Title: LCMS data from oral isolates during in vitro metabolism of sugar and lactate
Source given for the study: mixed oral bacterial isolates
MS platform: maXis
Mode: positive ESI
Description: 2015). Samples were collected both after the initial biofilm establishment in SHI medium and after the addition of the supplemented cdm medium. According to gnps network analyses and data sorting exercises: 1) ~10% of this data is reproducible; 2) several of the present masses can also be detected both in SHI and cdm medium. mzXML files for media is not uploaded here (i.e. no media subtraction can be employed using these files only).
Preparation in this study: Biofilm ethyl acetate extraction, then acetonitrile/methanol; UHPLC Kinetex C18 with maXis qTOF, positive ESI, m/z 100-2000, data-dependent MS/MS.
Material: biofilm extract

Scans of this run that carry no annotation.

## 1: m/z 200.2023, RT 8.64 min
Product m/z	I
200.2016	999
176.9751	218
122.9495	161
186.0821	137
110.9749	135
121.9555	131
115.9800	129
156.0769	127
114.0931	125
102.0947	115
155.9725	115
157.9572	111
158.9668	109
137.0227	107
140.9573	101
156.9696	99
114.9663	95
183.9625	95
187.1155	91
144.0027	83
160.9452	83
167.0900	79
124.9428	54

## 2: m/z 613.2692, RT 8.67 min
Product m/z	I
557.1595	999
555.1702	321
558.1644	311
498.1462	220
556.1667	178
543.1504	108
516.2815	98
373.2230	97
578.9459	82
589.1646	81
190.9871	76
611.2523	74
547.9638	73
492.8803	70
572.1947	70
163.1467	69
291.1205	67
404.1745	67
302.9602	65
555.1147	64
455.3901	61
483.8951	59
216.0066	58
453.8625	57
496.1331	57
557.3054	57
476.9941	56
501.9750	56

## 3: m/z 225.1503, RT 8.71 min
Product m/z	I
225.1490	999
140.0467	145
197.1553	129
221.1438	99
180.1270	92
118.9371	78
101.9522	75
166.0728	73
96.9647	70
119.9572	70
97.0647	69
107.0490	68
137.0553	66
142.9776	66
112.0553	64
151.0656	64
222.9676	63
143.9932	62
115.9672	61
128.9474	61
141.0495	61
141.9609	59
164.9437	56
109.0816	54
153.0685	54
178.9947	54
149.1345	52
165.9780	48

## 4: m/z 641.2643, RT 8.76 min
Product m/z	I
386.1857	999
404.1954	842
641.2629	514
417.2823	492
482.2634	471
211.9919	457
174.0870	450
571.9518	421
550.8466	407
237.9447	392
287.9441	385
371.1534	385
387.2016	378
196.0602	371
353.0191	371
321.2050	364
272.0082	350
332.8835	342
492.1559	342
215.1417	335
345.1956	335
347.9038	335
474.1469	335
486.0600	335
551.7905	335
556.5269	335
249.1152	328
403.0988	328

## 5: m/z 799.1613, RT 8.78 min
Product m/z	I
617.1479	999
797.1447	954
799.1562	858
619.1670	480
618.1460	470
518.1384	328
621.1389	312
633.1613	205
646.1392	197
620.1542	187
573.1594	162
591.1728	158
523.8972	152
516.1458	135
730.9918	135
412.1676	131
417.8517	131
559.1432	131
576.1479	131
298.1644	129
453.1505	127
603.1850	125
552.3657	123
584.1579	123
619.2574	123
514.9619	121
632.1733	121
780.6930	121

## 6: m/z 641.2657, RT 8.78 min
Product m/z	I
386.1844	999
641.2562	797
370.1560	616
430.1711	525
344.1771	454
412.1551	399
454.0618	394
195.0959	368
497.1664	358
519.2294	298
549.6515	298
277.1461	293
285.1379	293
586.0498	293
339.1106	288
519.1342	288
250.8017	282
377.1974	282
182.0456	278
357.1180	278
431.1878	278
320.9483	272
354.1193	272
499.9704	272
329.1902	267
442.1356	267
601.1779	262
294.9804	257

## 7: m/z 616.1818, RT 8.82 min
Product m/z	I
616.1749	999
557.1620	630
558.1609	243
614.1770	91
498.1479	85
559.1733	71
543.1363	51
558.2887	43
499.1479	41
540.0355	37
598.1768	37
529.8080	36
530.1287	36
297.1582	36
544.1633	35
556.1787	35
162.9281	35
348.8769	32
501.1413	32
574.9971	32
410.4520	31
497.1352	31
472.2160	30
346.2353	29
463.1949	29
542.1557	29
351.1742	29
419.3132	29

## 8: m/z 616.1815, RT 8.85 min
Product m/z	I
616.1743	999
557.1623	639
558.1672	176
498.1538	84
614.1719	76
555.1688	69
499.1429	66
598.1707	54
293.9933	53
606.2338	46
513.6799	42
495.1537	39
559.1354	39
175.1152	39
556.1677	36
301.1097	36
134.9988	34
497.1772	34
614.1112	34
177.1039	34
246.1026	34
344.2348	33
555.1005	33
190.9870	33
411.9250	33
133.0833	32
557.6024	32
606.3660	32

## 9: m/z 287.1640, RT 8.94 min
Product m/z	I
287.1602	999
141.9728	181
229.2037	171
183.9760	169
266.0090	157
133.0635	147
226.1707	145
131.1102	143
153.0535	140
230.9304	136
118.0640	131
224.9453	131
160.9275	124
243.2264	124
111.0798	119
133.0864	117
276.8845	117
197.1529	114
171.0856	112
285.1279	109
149.0131	105
168.0845	105
210.8981	100
140.0185	97
237.1841	97
284.8759	97
157.8872	86
98.9719	83

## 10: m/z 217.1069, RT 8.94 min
Product m/z	I
217.1034	999
155.0617	109
214.9783	99
202.1441	90
132.0027	89
179.0054	89
174.9915	86
128.9836	83
150.0668	79
194.0106	70
215.0513	70
120.0837	65
98.9719	63
116.9293	55
215.1593	55

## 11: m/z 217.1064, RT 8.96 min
Product m/z	I
217.1046	999
215.2323	139
173.1666	102
128.9904	101
215.1418	90
133.9304	88
201.1691	88
200.9829	86
145.0987	84
140.9432	80
214.9813	79
174.9915	57
133.9673	55
138.8295	55
193.0249	42

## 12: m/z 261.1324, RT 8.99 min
Product m/z	I
261.1306	999
241.0123	149
192.9891	135
196.9406	131
148.1204	119
169.0561	106
254.9317	98
215.9804	96
97.9904	90
226.9856	90
244.9396	90
259.2715	90
173.0148	82
256.9503	82
259.0889	80
145.8956	78
189.0367	57

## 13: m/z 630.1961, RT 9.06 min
Product m/z	I
630.1951	999
571.1779	668
557.1552	428
628.1940	339
572.1821	197
445.4184	194
498.1487	194
185.1413	189
558.1715	178
418.9468	170
527.2233	170
545.2653	164
557.0578	164
571.9092	162
313.2054	156
350.9395	156
456.8098	151
593.9439	151
394.9376	148
478.8824	148
605.0978	148
135.0081	143
404.0145	143
393.0139	140
444.1508	137
204.0870	135
370.9542	135
505.8305	135

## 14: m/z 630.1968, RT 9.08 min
Product m/z	I
630.1945	999
557.1616	262
571.1700	212
572.1894	142
558.1671	137
628.1976	94
498.1559	92
586.6789	89
578.4241	84
557.2455	80
287.9272	75
296.9388	75
444.1172	75
499.1564	73
273.2142	70
555.1429	67
573.1942	67
543.1507	66
432.1866	64
544.1457	64
405.3316	62
574.1672	62
393.9296	61
423.3248	61
543.2919	61
305.2160	60
591.2888	60
556.1749	59

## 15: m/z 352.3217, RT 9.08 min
Product m/z	I
352.3181	999
333.2738	216
167.1054	141
237.9509	139
300.9890	131
290.0620	125
261.1624	123
314.1852	123
275.0001	116
311.2431	116
334.2175	116
233.9889	110
308.9546	108
145.0986	106
184.0732	106
295.1753	106
242.8571	102
317.2014	102
165.9241	100
350.1868	93
318.0136	89
331.1925	89
220.9307	85
272.1724	85
293.1137	81
318.2444	81
339.0006	81
350.2278	79

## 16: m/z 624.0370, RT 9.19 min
Product m/z	I
622.0288	999
540.0054	117
475.9940	54
455.9833	49
477.9884	49
351.9582	49

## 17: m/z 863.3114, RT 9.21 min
Product m/z	I
622.0279	999
242.2840	575
623.0323	210
243.2865	63
415.9620	56
791.3777	54
861.1598	45
621.0281	42

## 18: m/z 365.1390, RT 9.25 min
Product m/z	I
365.1369	999
327.1840	101
243.0092	95
125.0585	70
363.2413	67
271.9066	65
330.2780	65
258.9287	63
305.2334	59
169.0871	58
224.0596	58
265.2824	58
184.9437	57
319.1859	56
105.0334	55
325.2016	55
351.2963	53
331.9184	52
285.0808	50
212.8622	49
293.0048	46
238.9712	44
339.0227	42
255.1033	41
322.2689	41
248.9897	40
303.1473	40
344.1759	39

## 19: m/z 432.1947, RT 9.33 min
Product m/z	I
432.1915	999
357.1409	310
414.1814	289
344.1719	229
328.1455	193
330.1578	187
404.1934	180
302.1375	172
327.1519	160
314.1283	141
359.1653	139
389.1776	128
415.1851	112
217.1067	111
390.1764	109
131.0031	107
136.9412	107
255.0493	107
262.9375	107
252.1193	104
360.2010	104
315.0925	101
329.1499	101
345.1798	100
356.1503	100
362.8120	100
416.1936	98
388.1692	96

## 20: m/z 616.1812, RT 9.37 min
Product m/z	I
616.1740	999
557.1595	627
558.1650	195
498.1540	141
614.2006	132
555.1730	102
398.9263	100
542.1699	96
575.9378	96
403.9224	89
413.9797	89
299.0310	86
553.4701	83
499.9883	81
613.2712	81
556.1709	80
361.1837	79
222.8547	77
536.8723	77
559.1690	77
614.1581	77
472.1168	76
548.2667	76
549.9128	76
231.9628	73
464.8972	73
324.9037	71
486.0601	71

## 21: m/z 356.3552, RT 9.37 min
Product m/z	I
356.3502	999
338.3368	120
91.0530	88
353.9883	83
187.0716	78
354.1718	78
107.0850	76
299.0414	73
312.3148	70
354.1156	70
143.8810	69
216.9583	67
190.9376	66
266.1485	66
184.0759	64
299.1580	61
293.9245	60
332.9308	60
123.1187	59
298.9106	59
339.2975	59
340.3541	59
289.1848	56
340.1559	56
354.1980	56
183.0836	55
215.9569	55
315.2303	55

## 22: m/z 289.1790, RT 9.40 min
Product m/z	I
289.1767	999
287.3166	132
187.9764	131
132.8891	122
178.8935	113
260.1117	109
222.9052	107
274.9176	104
230.9485	100
234.0163	98
268.0577	98
243.2077	97
269.1926	97
221.8991	95
106.0762	93
113.9635	91
135.0081	91
185.0979	86
220.9371	86
174.9783	84
209.9483	84
229.9334	84
287.2318	84
155.0864	81
173.1273	81
230.1507	77
277.1362	70
287.1982	63

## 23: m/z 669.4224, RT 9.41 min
Product m/z	I
630.1916	999
669.4162	270
631.2032	223
557.1686	149
328.2016	133
389.8009	133
572.1878	133
666.1117	121
653.2665	116
157.0980	112
343.9839	107
613.8875	103
172.1049	100
462.2191	100
398.8985	98
366.1402	96
593.9631	95
231.1300	93
355.2213	93
379.1518	93
458.9645	93
614.1488	93
615.0665	93
391.0593	89
454.8976	88
481.2069	88
558.1573	88
534.8269	84

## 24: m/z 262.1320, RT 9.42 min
Product m/z	I
172.1150	999
262.1292	428
173.1189	172
116.0531	130
203.1325	60
248.0046	59
157.9898	58
174.1182	57
226.9616	56
220.9367	54
101.9500	50
229.0712	49
152.9525	48
162.9714	48
232.9399	48
151.0314	44
171.2158	44
207.0946	44
260.1728	43
132.9579	42
211.1381	41

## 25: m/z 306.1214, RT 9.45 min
Product m/z	I
306.1193	999
172.1186	225
159.1149	184
116.0527	160
167.9916	158
173.1168	148
114.9173	146
205.1944	139
262.0025	139
268.9741	131
272.9742	117
246.0964	115
262.9278	110
130.9985	100
302.1848	98
222.8993	93
248.0986	88
289.2220	86
304.2155	84
265.2175	76
251.1328	69

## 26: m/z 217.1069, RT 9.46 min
Product m/z	I
217.1030	999
176.1147	137
97.9888	135
187.0116	133
131.0463	125
204.9720	125
215.1533	125
142.0557	113
153.9361	111
133.0795	99
177.0085	99
159.9770	83
182.8681	54
147.9919	52

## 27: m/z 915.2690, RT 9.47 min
Product m/z	I
294.2398	999
295.2386	275
644.0086	273
645.0127	71
251.0917	59
295.1683	56
820.8091	51
313.1453	50
312.2479	48
384.9281	46
734.8869	46
812.2448	45
823.8853	44
654.0853	44
645.0444	43
570.8812	41
527.7668	40
678.7601	40

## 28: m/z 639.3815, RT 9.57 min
Product m/z	I
365.1341	999
366.1383	540
158.9668	175
287.1746	157
177.1081	143
397.2902	143
595.3364	141
625.2410	141
596.6141	138
254.1346	136
382.2232	134
550.6970	134
470.2504	131
505.8615	129
548.2944	129
610.3618	125
133.0864	122
430.9710	122
495.2538	122
551.2996	120
637.6884	120
262.0829	118
303.8857	118
574.2577	118
622.0353	118
343.9432	115
574.9399	115
610.9224	115

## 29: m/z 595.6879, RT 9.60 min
Product m/z	I
595.6823	999
256.2967	461
594.0602	409
571.6332	349
221.1349	336
257.8219	332
265.1624	323
417.2133	301
133.0868	297
527.2827	293
120.0488	289
551.9823	289
167.0746	284
355.2138	284
553.9713	284
246.9808	280
251.1265	271
568.2314	271
593.6593	271
529.1351	267
145.0123	263
428.3187	263
364.8124	258
479.2221	254
572.3185	254
565.9944	250
464.1552	246
584.3264	246

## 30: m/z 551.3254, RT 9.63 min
Product m/z	I
551.3220	999
257.8093	283
526.5978	277
365.1317	264
221.1735	239
135.0007	223
144.0769	223
218.0856	220
199.1223	213
289.6895	213
549.3198	200
526.9266	197
400.9245	194
149.0933	188
378.7570	188
453.4856	188
480.1857	188
485.2710	188
248.1333	185
544.6662	181
405.8289	178
424.8375	178
224.1372	175
521.9725	172
133.0865	169
288.9245	162
291.2260	159
493.9947	159
